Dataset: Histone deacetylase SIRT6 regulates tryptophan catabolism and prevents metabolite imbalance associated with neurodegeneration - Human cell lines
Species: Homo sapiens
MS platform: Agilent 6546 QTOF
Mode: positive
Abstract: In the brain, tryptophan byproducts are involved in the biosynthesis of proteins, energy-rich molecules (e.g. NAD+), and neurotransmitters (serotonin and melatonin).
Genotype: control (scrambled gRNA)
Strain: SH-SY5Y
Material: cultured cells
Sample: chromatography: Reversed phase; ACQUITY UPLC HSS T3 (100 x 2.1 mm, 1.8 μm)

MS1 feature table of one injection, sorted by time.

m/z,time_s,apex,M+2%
830.174,482,1.5e4,-
830.590,483,1.0e5,-
766.853,483,8.8e4,-
766.931,483,8.1e4,-
712.078,483,7.1e4,-
996.407,483,6.2e4,-
996.607,483,6.1e4,-
767.007,483,5.8e4,-
830.256,483,3.1e4,-
664.608,483,2.9e4,-
664.741,483,2.8e4,-
996.907,483,2.6e4,-
831.008,483,2.6e4,-
251.136,483,1.7e4,-
767.238,483,1.4e4,-
232.037,484,1.0e5,-
76.039,484,9.4e4,-
238.045,484,7.5e4,-
996.305,484,5.5e4,-
788.944,484,4.0e4,-
845.082,484,3.7e4,-
910.089,484,3.1e4,-
910.241,484,2.8e4,-
664.674,484,2.7e4,-
996.105,484,2.3e4,-
239.138,484,2.1e4,-
985.928,484,2.1e4,-
985.844,484,1.9e4,-
844.940,484,1.7e4,-
997.005,484,1.7e4,-
471.280,484,1.7e4,-
910.474,484,1.7e4,-
712.436,484,1.6e4,-
195.098,484,1.5e4,-
239.089,484,1.4e4,-
399.258,484,1.4e4,-
832.422,484,1.4e4,-
932.824,485,1.1e5,-
933.237,485,9.4e4,-
991.626,485,8.8e4,-
299.100,485,6.8e4,-
881.168,485,6.3e4,-
991.688,485,6.2e4,-
881.279,485,5.6e4,-
933.355,485,5.1e4,-
881.112,485,5.1e4,-
660.130,485,4.9e4,-
932.706,485,4.9e4,-
845.154,485,4.4e4,-
845.297,485,4.3e4,-
910.010,485,3.2e4,-
881.001,485,3.1e4,-
932.645,485,3.0e4,-
881.502,485,2.7e4,-
788.811,485,2.4e4,-
934.470,485,2.4e4,-
739.699,485,2.3e4,-
993.061,485,2.1e4,-
992.999,485,2.0e4,-
739.636,485,1.9e4,-
994.121,485,1.7e4,-
739.824,485,1.7e4,-
739.762,485,1.7e4,-
993.935,485,1.6e4,-
985.677,485,1.5e4,-
789.213,485,1.5e4,-
834.896,485,1.5e4,-
934.530,485,1.4e4,-
933.178,487,1.2e5,-
174.112,487,1.1e5,-
990.936,487,7.8e4,-
932.764,487,7.0e4,-
196.094,487,7.0e4,-
881.223,487,5.9e4,-
991.751,487,4.6e4,-
992.499,487,4.5e4,-
990.874,487,4.2e4,75
845.226,487,4.1e4,-
845.368,487,4.1e4,-
933.413,487,3.6e4,-
788.878,487,3.5e4,-
992.811,487,3.3e4,-
789.011,487,3.1e4,-
910.319,487,3.0e4,-
933.472,487,2.5e4,-
845.011,487,2.2e4,-
788.744,487,2.0e4,-
881.557,487,1.9e4,-
880.944,487,1.9e4,-
985.760,487,1.7e4,-
990.808,487,1.7e4,-
993.186,487,1.6e4,-
834.844,487,1.5e4,-
933.296,488,6.8e4,-
881.056,488,4.3e4,-
881.446,488,3.5e4,-
835.002,488,1.5e4,-
739.573,488,1.4e4,-
272.185,489,9.2e4,-
209.078,489,5.0e4,-
183.099,489,2.2e4,-
186.112,490,7.3e4,-
992.436,490,3.2e4,-
993.124,490,1.8e4,-
934.587,490,1.6e4,-
451.216,492,2.1e4,-
294.113,493,4.6e4,-
992.561,493,4.2e4,-
997.372,493,2.5e4,-
263.084,493,1.6e4,-
991.936,493,1.5e4,-
834.792,493,1.4e4,-
881.612,493,1.4e4,-
722.720,493,1.4e4,-
775.995,494,4.8e4,-
872.994,494,4.2e4,-
805.956,494,3.8e4,-
835.407,494,2.4e4,-
843.068,494,2.1e4,-
911.776,494,1.8e4,-
748.174,494,1.7e4,-
873.909,494,1.5e4,-
226.105,495,1.2e5,-
837.954,495,5.1e4,-
776.070,495,4.7e4,-
872.785,495,4.5e4,-
123.044,495,4.5e4,-
910.732,495,4.3e4,-
776.106,495,4.1e4,-
748.353,495,3.6e4,-
952.083,495,3.4e4,-
748.317,495,3.3e4,-
775.884,495,3.0e4,-
952.038,495,2.9e4,-
997.421,495,2.5e4,-
997.468,495,2.5e4,-
873.120,495,2.4e4,-
806.725,495,2.3e4,-
838.873,495,2.3e4,-
997.613,495,1.9e4,-
248.086,495,1.8e4,-
776.255,495,1.7e4,-
722.687,495,1.5e4,-
776.735,495,1.4e4,-
838.713,495,1.4e4,-
805.841,497,5.4e4,-
837.914,497,4.9e4,-
775.921,497,3.9e4,-
748.282,497,3.3e4,-
838.195,497,3.2e4,-
748.246,497,2.9e4,-
748.461,497,2.6e4,-
991.813,497,2.6e4,-
775.847,497,2.2e4,-
806.072,497,2.1e4,-
951.946,497,2.0e4,-
837.794,497,1.9e4,53
991.875,497,1.9e4,-
873.866,497,1.9e4,-
722.548,497,1.9e4,-
873.826,497,1.8e4,-
933.529,497,1.7e4,-
837.753,497,1.5e4,-
805.803,498,6.2e4,-
481.174,498,6.0e4,-
304.211,498,5.6e4,-
872.911,498,5.3e4,-
775.958,498,4.9e4,-
872.952,498,4.8e4,-
910.689,498,4.2e4,23
805.687,498,3.7e4,-
952.128,498,3.6e4,-
910.644,498,3.3e4,-
837.835,498,3.1e4,32
748.425,498,3.0e4,-
805.648,498,2.7e4,-
997.514,498,2.7e4,-
748.210,498,2.7e4,-
722.514,498,2.3e4,-
838.274,498,2.0e4,-
748.497,498,1.9e4,-
775.811,498,1.8e4,-
722.480,498,1.8e4,-
838.753,498,1.8e4,-
997.230,498,1.7e4,-
722.652,498,1.7e4,-
722.444,498,1.7e4,-
911.080,498,1.7e4,-
806.111,498,1.6e4,-
951.899,498,1.5e4,-
186.112,499,5.5e4,-
838.074,499,5.1e4,-
838.114,499,4.7e4,-
805.726,499,4.7e4,-
910.906,499,4.3e4,-
872.743,499,3.9e4,-
910.863,499,3.8e4,-
837.874,499,3.7e4,-
748.390,499,3.4e4,-
910.994,499,3.1e4,-
